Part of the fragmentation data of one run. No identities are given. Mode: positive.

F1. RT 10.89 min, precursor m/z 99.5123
STRONG: [88.004; 97.009]
MEDIUM: [79.000; 83.999; 89.002; 98.009]
WEAK: [93.002]

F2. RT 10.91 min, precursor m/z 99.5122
STRONG: [88.004; 97.009; 98.007]
MEDIUM: [78.999; 84.945; 90.002]
WEAK: [87.940; 88.091; 88.997; 92.948]

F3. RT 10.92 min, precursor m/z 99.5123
STRONG: [88.005; 97.010]
MEDIUM: [79.000; 83.996; 94.004; 98.005]
WEAK: [89.001]

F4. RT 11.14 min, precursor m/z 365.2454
STRONG: [184.070; 365.247]
MEDIUM: [79.052; 109.064; 135.116; 149.024; 174.994; 187.154; 210.111; 215.045; 237.104; 242.040; 261.139; 292.180; 315.187; 316.197; 363.100; 363.184]

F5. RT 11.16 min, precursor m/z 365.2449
STRONG: [365.244]
MEDIUM: [107.087; 111.081; 149.024; 150.025; 167.038; 184.074; 193.084; 198.095; 291.894; 292.200; 298.173; 320.002; 331.174; 334.202; 345.352; 363.245; 363.322]

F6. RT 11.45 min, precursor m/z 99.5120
STRONG: [78.999; 88.004; 89.004; 97.009; 98.001]
MEDIUM: [79.996; 97.950]

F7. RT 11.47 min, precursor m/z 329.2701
STRONG: [184.072; 236.237]
MEDIUM: [185.075; 256.263; 264.272]
WEAK: [86.096; 91.056; 95.073; 99.117; 124.999; 144.997; 211.063; 216.038; 228.233; 255.086; 263.897; 308.172; 308.903]

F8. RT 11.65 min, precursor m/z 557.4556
STRONG: [557.456]
MEDIUM: [81.071; 95.084; 131.081]
WEAK: [79.053; 123.119; 143.087; 149.097; 195.138; 199.149; 291.235; 303.233; 411.324; 415.358; 521.437; 539.455; 540.447; 541.463]

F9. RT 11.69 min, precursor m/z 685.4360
STRONG: [685.438]
MEDIUM: [184.073]
WEAK: [125.002; 147.081; 156.980; 185.077; 234.144; 280.144; 340.175; 347.244; 371.175; 430.225; 496.277; 577.330; 638.458; 653.399; 665.471; 682.568]

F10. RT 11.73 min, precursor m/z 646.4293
STRONG: [646.431]
MEDIUM: [216.140; 234.151; 280.155; 474.286; 586.405]
WEAK: [184.072; 189.125; 190.159; 262.140; 298.164; 362.156; 414.257; 526.382; 527.396; 534.301; 587.411; 644.405]

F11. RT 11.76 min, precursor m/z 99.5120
STRONG: [88.005; 97.010; 98.008]
MEDIUM: [78.998; 83.996; 89.001; 97.959]

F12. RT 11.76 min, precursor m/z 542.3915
STRONG: [81.031; 115.112; 117.090; 173.154; 174.155; 175.135; 184.076; 185.136; 214.156; 231.194; 233.174; 299.252; 429.286]
MEDIUM: [116.115; 254.139; 255.154; 279.231; 369.263]

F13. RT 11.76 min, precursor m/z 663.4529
STRONG: [184.074; 327.078; 383.141; 439.205; 495.266; 496.267; 551.331; 607.393; 608.396; 663.449]
MEDIUM: [251.042; 328.078; 384.146; 440.198; 497.271; 552.335; 660.468; 661.492]

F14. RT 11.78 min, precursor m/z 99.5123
STRONG: [88.004; 97.009; 98.008]
MEDIUM: [79.087; 89.004; 97.104]
WEAK: [84.996]

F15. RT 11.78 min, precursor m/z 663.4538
STRONG: [327.079; 383.140; 439.206; 495.269; 496.271; 551.327; 607.391; 660.470; 663.458]
MEDIUM: [184.075; 251.045; 271.124; 384.139; 440.205; 552.344; 608.402; 609.415; 661.468]

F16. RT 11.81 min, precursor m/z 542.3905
STRONG: [81.031; 115.111; 117.092; 173.154; 174.159; 175.133; 185.136; 231.195; 233.176]
MEDIUM: [101.097; 214.155; 243.174; 255.156; 371.236; 372.243; 387.268; 427.301; 429.283]

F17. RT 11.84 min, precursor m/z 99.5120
STRONG: [88.004; 97.009]
MEDIUM: [79.997; 83.997; 88.931; 89.002; 98.010]
WEAK: [79.000]

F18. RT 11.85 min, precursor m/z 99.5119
STRONG: [88.003; 97.010; 98.008]
MEDIUM: [78.999; 84.996; 89.009; 92.946]

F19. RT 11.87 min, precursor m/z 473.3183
STRONG: [249.068; 305.131; 361.195; 362.193; 417.257; 473.321]
MEDIUM: [250.071; 306.132; 418.257]
WEAK: [82.875; 123.117; 134.094; 184.069; 240.128; 305.077; 307.136; 419.271; 467.225]

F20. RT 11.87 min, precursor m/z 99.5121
STRONG: [88.004; 97.009]
MEDIUM: [78.999; 89.003; 98.007]
WEAK: [91.005; 93.002]

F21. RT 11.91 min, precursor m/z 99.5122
STRONG: [88.004; 89.002; 97.009]
MEDIUM: [78.998; 98.007]
WEAK: [79.995; 83.995]

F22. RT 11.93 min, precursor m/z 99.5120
STRONG: [78.998; 88.004; 88.999; 97.010; 98.006]
MEDIUM: [81.938; 93.000]

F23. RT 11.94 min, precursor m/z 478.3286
STRONG: [125.000; 150.078; 163.013; 166.060; 178.030; 184.074; 311.026; 419.257; 461.409; 475.298; 475.379; 476.372; 478.324]
MEDIUM: [149.008; 178.120; 204.189; 364.240; 476.303]

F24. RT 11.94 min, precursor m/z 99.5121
STRONG: [78.997; 88.004; 97.011]
MEDIUM: [83.084; 83.995; 84.994; 88.069; 97.952; 98.012]

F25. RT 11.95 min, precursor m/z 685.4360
STRONG: [685.435]
MEDIUM: [184.072]
WEAK: [86.096; 124.999; 185.081; 310.169; 327.076; 328.078; 391.190; 439.197; 440.203; 495.259; 608.384; 609.390; 665.472]

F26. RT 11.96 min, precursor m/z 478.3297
STRONG: [79.051; 140.982; 184.070; 193.087; 238.044; 345.281; 375.944; 420.291; 459.398; 475.264; 476.387; 478.335]
MEDIUM: [104.105; 107.083; 129.089; 305.103; 419.214; 462.396]

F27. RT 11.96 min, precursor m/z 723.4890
STRONG: [184.073; 439.203; 495.266; 551.330; 663.453; 664.456; 685.437; 686.443]
MEDIUM: [125.000; 185.077; 327.076; 383.139; 440.207; 496.267; 552.334; 607.393; 665.455; 687.445]

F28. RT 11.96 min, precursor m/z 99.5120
STRONG: [88.004; 89.002; 97.010]
MEDIUM: [78.997; 83.936; 83.997; 91.009; 98.008]

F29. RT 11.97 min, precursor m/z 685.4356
STRONG: [685.436]
MEDIUM: [184.074]
WEAK: [86.095; 125.000; 185.073; 271.118; 497.276; 665.457]

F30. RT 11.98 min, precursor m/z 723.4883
STRONG: [184.073; 383.139; 439.200; 495.266; 551.328; 663.453; 664.456; 685.438; 686.440]
MEDIUM: [125.001; 185.076; 251.045; 327.076; 496.271; 552.330; 607.390; 608.401; 687.441]

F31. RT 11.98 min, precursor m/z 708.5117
STRONG: [184.072; 383.141; 439.201; 495.265; 496.266; 551.327; 552.328; 607.392; 608.395; 663.453; 664.455; 708.517]
MEDIUM: [124.999; 251.041; 327.077; 328.076; 384.142; 440.204]

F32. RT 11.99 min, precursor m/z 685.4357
STRONG: [685.436]
MEDIUM: [184.073]
WEAK: [185.080; 496.269; 553.326; 665.455]

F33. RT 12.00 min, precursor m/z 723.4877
STRONG: [184.074; 327.078; 495.265; 551.330; 663.454; 664.461; 685.437; 686.440]
MEDIUM: [124.999; 185.077; 383.140; 439.203; 496.270; 552.332; 607.391; 608.394; 687.445]
WEAK: [440.207]

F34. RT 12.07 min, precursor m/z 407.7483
STRONG: [86.096; 124.999; 163.015; 184.072; 189.007; 334.169; 337.167; 339.163]
MEDIUM: [95.084; 143.000; 153.019; 170.994; 174.990; 191.002; 205.017; 335.166; 338.169; 407.745]

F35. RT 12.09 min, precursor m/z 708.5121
STRONG: [184.073; 383.140; 439.201; 495.265; 496.271; 551.333; 552.331; 607.393; 663.455; 664.459; 708.511]
MEDIUM: [185.078; 251.042; 307.110; 327.079; 384.143; 608.395; 665.457]

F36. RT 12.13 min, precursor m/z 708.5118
STRONG: [184.072; 383.138; 439.201; 495.266; 551.331; 552.329; 607.393; 663.453; 664.454; 708.508]
MEDIUM: [125.000; 327.080; 496.262; 528.472; 608.388; 665.460; 705.482; 705.596]

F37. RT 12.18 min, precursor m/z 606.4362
STRONG: [276.157; 322.164; 323.165; 434.290; 606.438]
MEDIUM: [161.092; 175.110; 189.121; 217.124; 235.131; 258.149; 280.150; 304.156; 388.280; 585.496]
WEAK: [180.075; 192.070; 547.416]

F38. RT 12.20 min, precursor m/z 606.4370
STRONG: [276.164; 322.162; 323.171; 434.290; 606.437]
MEDIUM: [119.088; 123.038; 147.121; 175.113; 189.130; 192.064; 238.112; 304.152; 388.289; 546.409; 546.463; 547.404; 603.390]

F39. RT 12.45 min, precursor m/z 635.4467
STRONG: [633.441; 635.449]
MEDIUM: [253.077; 335.152; 353.169; 521.319; 523.314; 524.322]
WEAK: [135.854; 186.986; 243.055; 295.221; 334.134; 337.167; 359.215; 391.177; 444.349; 633.512]

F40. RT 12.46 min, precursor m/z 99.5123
STRONG: [78.999; 88.004; 97.010; 98.006]
MEDIUM: [79.996; 80.965; 83.995]
WEAK: [92.938]

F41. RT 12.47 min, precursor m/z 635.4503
STRONG: [633.436; 635.449]
MEDIUM: [353.160; 521.308; 523.329]
WEAK: [109.101; 189.007; 225.061; 253.071; 283.035; 335.148; 393.018; 409.180; 522.325; 524.326; 525.317; 597.353; 632.479]

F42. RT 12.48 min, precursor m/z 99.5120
STRONG: [88.004; 97.010]
MEDIUM: [79.000; 83.996; 93.001; 98.009]
WEAK: [79.063]

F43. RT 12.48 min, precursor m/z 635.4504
STRONG: [633.432; 635.449]
MEDIUM: [409.183; 521.306; 522.310; 523.326; 633.514]
WEAK: [254.076; 335.152; 347.180; 353.164; 393.204; 505.312; 506.323; 524.325; 603.431; 632.440; 632.489]

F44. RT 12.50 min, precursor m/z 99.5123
STRONG: [88.003; 97.010]
MEDIUM: [79.998; 93.001; 98.007]
WEAK: [78.998; 89.001]

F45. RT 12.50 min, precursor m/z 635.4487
STRONG: [633.437; 635.449]
MEDIUM: [411.199; 521.312; 523.323]
WEAK: [161.123; 177.091; 195.065; 355.161; 409.191; 478.465; 505.310; 522.315; 524.329; 619.413; 632.352; 632.437; 633.312]

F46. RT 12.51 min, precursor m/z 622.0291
STRONG: [115.112; 117.092; 233.174; 619.492; 622.030]
MEDIUM: [115.077; 175.138; 203.013; 206.967; 248.917; 265.944; 288.935; 337.227; 339.255; 540.001; 618.479; 620.445; 620.510]

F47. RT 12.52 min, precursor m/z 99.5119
STRONG: [88.005; 97.009; 98.006]
MEDIUM: [79.000; 79.014; 83.996; 89.002; 93.005]
WEAK: [76.934; 84.945; 92.945]

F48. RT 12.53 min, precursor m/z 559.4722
STRONG: [559.476]
MEDIUM: [109.101; 111.118; 135.115; 149.133; 163.147; 209.159; 231.217; 282.282; 291.236; 333.276; 359.301; 541.463; 557.454]
WEAK: [205.194; 279.226; 378.344; 557.356]

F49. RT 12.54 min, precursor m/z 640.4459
STRONG: [640.444]
MEDIUM: [637.452]
WEAK: [81.033; 115.107; 173.155; 192.133; 205.020; 214.150; 235.156; 264.131; 282.141; 324.206; 338.195; 394.261; 603.428; 621.447; 637.960; 638.439]

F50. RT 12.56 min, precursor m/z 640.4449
STRONG: [640.445]
WEAK: [81.031; 97.098; 115.111; 117.090; 173.153; 214.156; 231.197; 249.057; 264.125; 296.180; 311.314; 338.193; 536.442; 561.477; 563.374; 637.439; 638.462]

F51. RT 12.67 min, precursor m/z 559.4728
STRONG: [119.086; 371.335; 557.462; 559.473]
MEDIUM: [81.070; 111.114; 121.099; 123.118; 149.131; 151.147; 203.179; 305.254; 313.205; 359.298; 399.336; 439.354; 524.456; 541.449]

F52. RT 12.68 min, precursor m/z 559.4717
STRONG: [559.476]
MEDIUM: [95.085; 109.101; 119.085; 125.129; 131.081; 133.098; 135.116; 145.100; 161.130; 163.147; 209.158; 279.269; 337.238; 417.372; 517.351; 527.481; 557.442]

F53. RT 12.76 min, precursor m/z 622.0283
STRONG: [622.026]
MEDIUM: [115.112; 117.090; 175.132; 267.940; 331.950; 619.427; 620.426]
WEAK: [107.087; 210.919; 229.921; 232.914; 245.938; 282.278; 330.009; 507.293; 540.005; 618.493]

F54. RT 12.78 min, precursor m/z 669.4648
STRONG: [669.464]
WEAK: [115.110; 117.089; 118.084; 173.157; 175.135; 184.072; 272.197; 281.056; 347.281; 366.111; 369.186; 407.162; 513.252; 546.305; 654.491; 666.704; 667.372]

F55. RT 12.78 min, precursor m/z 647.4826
STRONG: [115.111; 117.091; 173.154; 175.133]
MEDIUM: [102.072; 115.077; 117.041; 119.084; 133.080; 139.005; 177.148; 193.087; 231.202; 233.174; 286.168; 452.143; 553.289; 647.481]

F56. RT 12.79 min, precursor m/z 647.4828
STRONG: [115.111; 117.091; 173.155; 175.134; 233.176]
MEDIUM: [99.078; 101.094; 115.074; 176.139; 231.199; 291.212; 339.168; 349.257; 644.525; 645.491; 645.521]
WEAK: [99.062; 146.121]

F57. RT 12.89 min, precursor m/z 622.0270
STRONG: [622.028]
MEDIUM: [165.940; 184.073; 229.920; 245.937; 270.934; 289.944; 331.951; 339.254; 391.969; 540.001; 559.464; 581.375; 618.398; 619.394; 619.480; 620.415; 620.509]

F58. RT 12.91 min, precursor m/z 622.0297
STRONG: [622.029]
MEDIUM: [123.042; 125.992; 133.104; 184.070; 243.944; 245.934; 249.112; 289.936; 391.971; 558.013; 619.402; 619.492; 620.482]
WEAK: [241.116; 339.252; 477.994; 539.980]

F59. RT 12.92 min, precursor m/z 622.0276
STRONG: [622.030]
MEDIUM: [212.916; 245.938; 252.933; 267.942; 287.949; 351.962; 413.977; 455.979; 475.994; 477.985; 539.996; 619.404]
WEAK: [213.007; 274.932; 296.259; 310.309; 339.240]

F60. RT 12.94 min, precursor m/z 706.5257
STRONG: [184.074; 706.527]
MEDIUM: [125.000; 185.076; 260.131; 280.153; 306.135; 482.275; 594.401; 703.574; 704.522]
WEAK: [181.124; 278.139; 288.124; 316.121; 324.142; 436.271; 464.263]

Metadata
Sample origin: Homo sapiens
Acquired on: maXis 4G
Preparation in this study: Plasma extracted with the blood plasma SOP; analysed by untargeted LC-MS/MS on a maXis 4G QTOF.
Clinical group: healthy
Material: blood plasma
Title: Nobel twin study blood plasma
